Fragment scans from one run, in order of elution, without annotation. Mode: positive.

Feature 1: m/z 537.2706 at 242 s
[
* mz=85.030 int=4
* mz=97.029 int=3
* mz=112.076 int=8
* mz=115.040 int=4
* mz=127.040 int=3
* mz=145.049 int=7
* mz=163.060 int=3
* mz=255.212 int=3
* mz=414.338 int=40
* mz=415.341 int=15
* mz=416.345 int=2
* mz=457.207 int=2
* mz=461.743 int=2
* mz=526.756 int=7
* mz=527.259 int=3
* mz=527.764 int=100
* mz=528.266 int=65
* mz=528.767 int=30
* mz=529.267 int=5
]

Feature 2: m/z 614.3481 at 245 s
[
* mz=86.098 int=4
* mz=115.087 int=4
* mz=129.103 int=6
* mz=136.078 int=4
* mz=173.130 int=4
* mz=186.120 int=4
* mz=198.123 int=4
* mz=226.120 int=6
* mz=226.155 int=5
* mz=255.209 int=10
* mz=256.214 int=11
* mz=435.274 int=5
* mz=436.278 int=9
* mz=575.380 int=4
* mz=576.395 int=4
* mz=592.383 int=10
* mz=593.388 int=100
* mz=594.392 int=23
* mz=595.390 int=4
* mz=611.337 int=8
* mz=611.400 int=40
* mz=612.402 int=13
]

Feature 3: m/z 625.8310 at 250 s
[
* mz=86.098 int=4
* mz=116.071 int=6
* mz=136.075 int=2
* mz=143.119 int=2
* mz=289.945 int=2
* mz=351.961 int=2
* mz=393.971 int=4
* mz=413.981 int=3
* mz=415.973 int=3
* mz=455.987 int=3
* mz=475.992 int=3
* mz=477.993 int=6
* mz=478.993 int=4
* mz=540.007 int=12
* mz=541.008 int=13
* mz=558.018 int=4
* mz=559.022 int=4
* mz=622.029 int=60
* mz=623.031 int=100
* mz=624.033 int=19
]

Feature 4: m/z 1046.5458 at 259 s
[
* mz=85.030 int=8
* mz=140.107 int=45
* mz=145.052 int=13
* mz=163.062 int=23
* mz=255.212 int=19
* mz=256.220 int=6
* mz=259.082 int=7
* mz=273.223 int=18
* mz=311.079 int=8
* mz=325.118 int=7
* mz=394.313 int=10
* mz=412.321 int=27
* mz=413.325 int=7
* mz=435.273 int=12
* mz=574.379 int=8
* mz=575.377 int=8
* mz=1026.529 int=13
* mz=1030.522 int=57
* mz=1031.524 int=30
* mz=1032.540 int=12
* mz=1044.535 int=80
* mz=1046.549 int=100
]

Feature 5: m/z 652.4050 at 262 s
[
* mz=86.098 int=4
* mz=120.082 int=5
* mz=135.084 int=4
* mz=136.078 int=6
* mz=161.094 int=5
* mz=178.121 int=4
* mz=255.212 int=21
* mz=273.220 int=6
* mz=435.271 int=16
* mz=436.278 int=8
* mz=545.349 int=17
* mz=546.348 int=8
* mz=574.377 int=22
* mz=575.376 int=11
* mz=576.374 int=4
* mz=592.383 int=100
* mz=593.389 int=39
* mz=594.385 int=6
* mz=634.389 int=10
* mz=635.409 int=6
* mz=650.370 int=5
* mz=652.408 int=71
]

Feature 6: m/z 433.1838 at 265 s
[
* mz=110.075 int=7
* mz=137.062 int=5
* mz=140.107 int=6
* mz=159.094 int=6
* mz=161.131 int=5
* mz=251.129 int=8
* mz=272.175 int=7
* mz=273.222 int=17
* mz=274.228 int=6
* mz=413.321 int=6
* mz=414.334 int=8
* mz=433.181 int=100
]

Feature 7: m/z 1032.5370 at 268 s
[
* mz=133.049 int=2
* mz=145.052 int=1
* mz=163.062 int=3
* mz=253.193 int=3
* mz=259.084 int=1
* mz=325.114 int=1
* mz=396.325 int=5
* mz=396.363 int=1
* mz=397.328 int=2
* mz=414.340 int=8
* mz=415.333 int=2
* mz=480.236 int=1
* mz=576.392 int=3
* mz=577.394 int=2
* mz=1030.537 int=2
* mz=1032.536 int=100
]

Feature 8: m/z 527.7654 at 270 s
[
* mz=85.030 int=20
* mz=97.028 int=19
* mz=130.065 int=15
* mz=135.082 int=17
* mz=145.053 int=20
* mz=145.103 int=21
* mz=161.136 int=15
* mz=163.057 int=22
* mz=163.076 int=24
* mz=184.076 int=33
* mz=255.209 int=24
* mz=414.334 int=14
* mz=415.341 int=20
* mz=416.355 int=79
* mz=417.355 int=15
* mz=435.271 int=15
* mz=456.201 int=28
* mz=457.208 int=29
* mz=462.745 int=21
* mz=519.258 int=15
* mz=519.765 int=40
* mz=527.762 int=100
]

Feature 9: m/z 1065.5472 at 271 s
[
* mz=85.030 int=11
* mz=115.076 int=7
* mz=127.039 int=16
* mz=145.050 int=63
* mz=161.133 int=8
* mz=163.061 int=62
* mz=167.108 int=8
* mz=255.212 int=80
* mz=256.216 int=18
* mz=273.222 int=100
* mz=274.226 int=22
* mz=325.113 int=18
* mz=399.326 int=15
* mz=417.337 int=52
* mz=418.341 int=17
* mz=435.275 int=24
* mz=436.281 int=6
* mz=579.388 int=19
* mz=580.392 int=8
* mz=903.497 int=23
* mz=904.498 int=13
* mz=1065.547 int=52
]

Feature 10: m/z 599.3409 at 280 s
[
* mz=86.098 int=9
* mz=120.083 int=4
* mz=121.083 int=3
* mz=140.071 int=3
* mz=212.135 int=3
* mz=225.125 int=15
* mz=237.137 int=8
* mz=238.137 int=3
* mz=243.135 int=7
* mz=254.162 int=3
* mz=328.194 int=4
* mz=413.228 int=5
* mz=421.737 int=7
* mz=422.241 int=4
* mz=459.198 int=3
* mz=476.228 int=6
* mz=478.781 int=4
* mz=589.312 int=6
* mz=590.332 int=4
* mz=596.350 int=9
* mz=597.357 int=14
* mz=599.339 int=100
]

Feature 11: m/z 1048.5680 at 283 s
[
* mz=273.226 int=3
* mz=1048.568 int=100
]

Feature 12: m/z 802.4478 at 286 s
[
* mz=136.075 int=4
* mz=165.092 int=5
* mz=201.120 int=6
* mz=289.087 int=7
* mz=368.196 int=10
* mz=374.172 int=4
* mz=401.291 int=4
* mz=514.374 int=30
* mz=515.377 int=15
* mz=558.270 int=6
* mz=652.252 int=5
* mz=689.362 int=4
* mz=802.450 int=100
]

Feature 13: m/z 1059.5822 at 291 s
[
* mz=145.050 int=1
* mz=163.059 int=1
* mz=225.125 int=2
* mz=237.134 int=2
* mz=243.138 int=1
* mz=350.220 int=2
* mz=401.345 int=1
* mz=473.191 int=2
* mz=687.341 int=3
* mz=688.345 int=1
* mz=945.565 int=1
* mz=1059.583 int=100
]

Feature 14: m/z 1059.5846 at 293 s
[
* mz=687.337 int=2
* mz=688.349 int=2
* mz=704.366 int=3
* mz=1059.585 int=100
]

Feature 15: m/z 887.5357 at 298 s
[
* mz=237.136 int=3
* mz=243.135 int=3
* mz=350.229 int=2
* mz=515.294 int=5
* mz=516.290 int=3
* mz=694.468 int=3
* mz=722.463 int=2
* mz=887.535 int=100
]

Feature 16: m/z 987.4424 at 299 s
[
* mz=133.050 int=4
* mz=163.062 int=5
* mz=348.259 int=5
* mz=985.453 int=3
* mz=987.440 int=100
]

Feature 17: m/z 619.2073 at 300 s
[
* mz=140.108 int=13
* mz=255.211 int=21
* mz=269.940 int=4
* mz=289.941 int=5
* mz=331.954 int=11
* mz=351.961 int=10
* mz=373.964 int=4
* mz=393.971 int=19
* mz=395.968 int=5
* mz=413.976 int=17
* mz=415.972 int=15
* mz=435.276 int=14
* mz=436.276 int=4
* mz=455.987 int=18
* mz=457.984 int=7
* mz=475.994 int=21
* mz=477.989 int=39
* mz=540.007 int=100
* mz=541.010 int=8
* mz=558.016 int=30
* mz=574.374 int=14
* mz=575.378 int=5
]

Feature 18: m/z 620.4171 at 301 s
[
* mz=140.107 int=6
* mz=255.210 int=8
* mz=269.936 int=4
* mz=287.947 int=6
* mz=289.943 int=8
* mz=290.929 int=5
* mz=331.955 int=11
* mz=351.961 int=8
* mz=373.966 int=4
* mz=393.972 int=23
* mz=413.978 int=13
* mz=415.972 int=13
* mz=435.274 int=5
* mz=455.986 int=19
* mz=457.988 int=4
* mz=475.995 int=22
* mz=477.990 int=38
* mz=478.991 int=5
* mz=540.006 int=100
* mz=541.008 int=12
* mz=558.017 int=33
* mz=574.372 int=6
]

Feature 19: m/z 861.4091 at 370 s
[
* mz=145.051 int=1
* mz=261.222 int=2
* mz=353.270 int=1
* mz=354.278 int=1
* mz=358.162 int=1
* mz=358.670 int=2
* mz=439.193 int=5
* mz=439.690 int=3
* mz=537.311 int=1
* mz=699.352 int=2
* mz=861.409 int=100
]

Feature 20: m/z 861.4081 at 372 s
[
* mz=699.361 int=4
* mz=861.409 int=100
]

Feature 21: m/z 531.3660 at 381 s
[
* mz=529.347 int=20
* mz=531.366 int=100
]

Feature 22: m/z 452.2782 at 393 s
[
* mz=125.099 int=5
* mz=280.264 int=18
* mz=311.258 int=100
* mz=312.263 int=13
]

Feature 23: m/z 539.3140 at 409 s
[
* mz=86.097 int=4
* mz=104.108 int=27
* mz=146.982 int=17
* mz=184.075 int=3
* mz=337.209 int=2
* mz=337.275 int=15
* mz=439.222 int=2
* mz=473.198 int=3
* mz=483.249 int=100
* mz=484.253 int=19
* mz=502.329 int=3
* mz=537.305 int=10
* mz=539.313 int=3
]

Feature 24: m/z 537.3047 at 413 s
[
* mz=104.108 int=2
* mz=146.981 int=2
* mz=184.073 int=2
* mz=337.279 int=5
* mz=483.249 int=14
* mz=537.304 int=100
]

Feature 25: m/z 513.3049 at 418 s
[
* mz=146.982 int=3
* mz=261.220 int=4
* mz=459.245 int=5
* mz=511.337 int=6
* mz=513.304 int=100
]

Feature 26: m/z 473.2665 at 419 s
[
* mz=120.967 int=10
* mz=164.007 int=4
* mz=195.005 int=16
* mz=313.275 int=38
* mz=314.274 int=4
* mz=353.269 int=9
* mz=415.227 int=14
* mz=433.235 int=100
* mz=434.238 int=9
]

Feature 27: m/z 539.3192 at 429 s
[
* mz=104.108 int=2
* mz=146.983 int=1
* mz=184.074 int=2
* mz=278.145 int=1
* mz=337.204 int=1
* mz=339.289 int=2
* mz=377.266 int=1
* mz=485.264 int=12
* mz=504.348 int=1
* mz=539.319 int=100
]

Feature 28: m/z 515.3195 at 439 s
[
* mz=104.109 int=3
* mz=123.117 int=2
* mz=184.075 int=5
* mz=185.038 int=2
* mz=186.077 int=2
* mz=255.233 int=2
* mz=312.294 int=4
* mz=313.287 int=2
* mz=337.271 int=2
* mz=340.295 int=3
* mz=513.355 int=13
* mz=515.320 int=100
]

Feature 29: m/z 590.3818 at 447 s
[
* mz=86.099 int=4
* mz=104.108 int=26
* mz=125.002 int=8
* mz=184.074 int=100
* mz=185.077 int=9
* mz=258.108 int=5
* mz=333.276 int=2
* mz=334.284 int=2
* mz=407.324 int=2
* mz=572.373 int=7
* mz=573.377 int=3
* mz=587.547 int=5
* mz=588.549 int=3
* mz=590.383 int=33
]

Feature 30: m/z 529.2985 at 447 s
[
* mz=88.039 int=10
* mz=98.985 int=7
* mz=155.012 int=8
* mz=173.022 int=6
* mz=341.307 int=100
* mz=342.307 int=34
* mz=353.263 int=5
* mz=354.303 int=13
* mz=526.291 int=6
* mz=527.332 int=6
* mz=529.301 int=83
]

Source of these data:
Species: Solanum lycopersicum
Acquired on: maXis
Treatment: canned
Material: tomato fruit
Method: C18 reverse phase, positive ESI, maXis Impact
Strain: tomato
Setting: Grocery Store
Extract: ethanol-water (19:1)
Organic: no
Data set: Sytem wide MS class 2018 Food group 2 tomato
Accession: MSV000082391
